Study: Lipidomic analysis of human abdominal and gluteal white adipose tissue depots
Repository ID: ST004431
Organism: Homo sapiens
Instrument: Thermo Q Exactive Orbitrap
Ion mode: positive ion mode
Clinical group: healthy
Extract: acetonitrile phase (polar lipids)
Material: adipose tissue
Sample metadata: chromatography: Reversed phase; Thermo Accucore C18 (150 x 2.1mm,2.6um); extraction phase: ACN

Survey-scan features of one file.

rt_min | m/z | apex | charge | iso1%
28.29 | 347.3163 | 5.0e4 | - | -
28.34 | 419.2480 | 2.7e5 | - | -
28.34 | 468.8162 | 1.3e5 | - | -
28.38 | 259.1911 | 1.4e5 | - | -
28.38 | 296.2310 | 5.4e4 | - | -
28.38 | 274.1889 | 4.9e4 | - | -
28.38 | 415.2122 | 4.8e4 | - | -
28.38 | 311.2952 | 4.5e4 | - | -
28.43 | 313.2743 | 4.1e5 | - | -
28.43 | 470.8131 | 1.2e5 | - | -
28.43 | 329.1600 | 6.2e4 | - | -
28.43 | 325.2378 | 5.8e4 | - | -
28.43 | 361.8567 | 5.3e4 | - | -
28.47 | 286.9589 | 2.9e5 | - | -
28.47 | 683.6030 | 5.7e4 | - | -
28.47 | 317.3056 | 5.4e4 | - | -
28.47 | 328.2570 | 4.9e4 | - | -
28.52 | 538.8008 | 1.2e5 | - | -
28.52 | 551.2195 | 5.1e4 | - | -
28.52 | 283.1529 | 5.0e4 | - | -
28.52 | 419.8156 | 4.7e4 | - | -
28.56 | 335.2213 | 8.6e4 | - | -
28.56 | 255.1961 | 6.4e4 | - | -
28.56 | 281.2118 | 5.8e4 | - | -
28.56 | 852.7308 | 5.8e4 | - | -
28.56 | 456.3181 | 5.4e4 | - | -
28.56 | 550.4177 | 5.3e4 | - | -
28.60 | 495.8351 | 1.3e5 | - | -
28.60 | 311.1273 | 6.3e4 | - | -
28.60 | 657.5874 | 6.1e4 | - | -
28.60 | 392.9376 | 5.7e4 | - | -
28.65 | 267.1210 | 6.9e4 | - | -
28.65 | 614.9036 | 5.9e4 | - | -
28.69 | 396.3679 | 2.2e5 | - | -
28.69 | 867.7848 | 1.2e5 | - | -
28.69 | 252.0507 | 9.1e4 | - | -
28.69 | 265.1424 | 5.0e4 | - | -
28.69 | 974.8158 | 4.9e4 | - | -
28.74 | 604.7914 | 1.1e5 | - | -
28.74 | 522.3861 | 9.2e4 | - | -
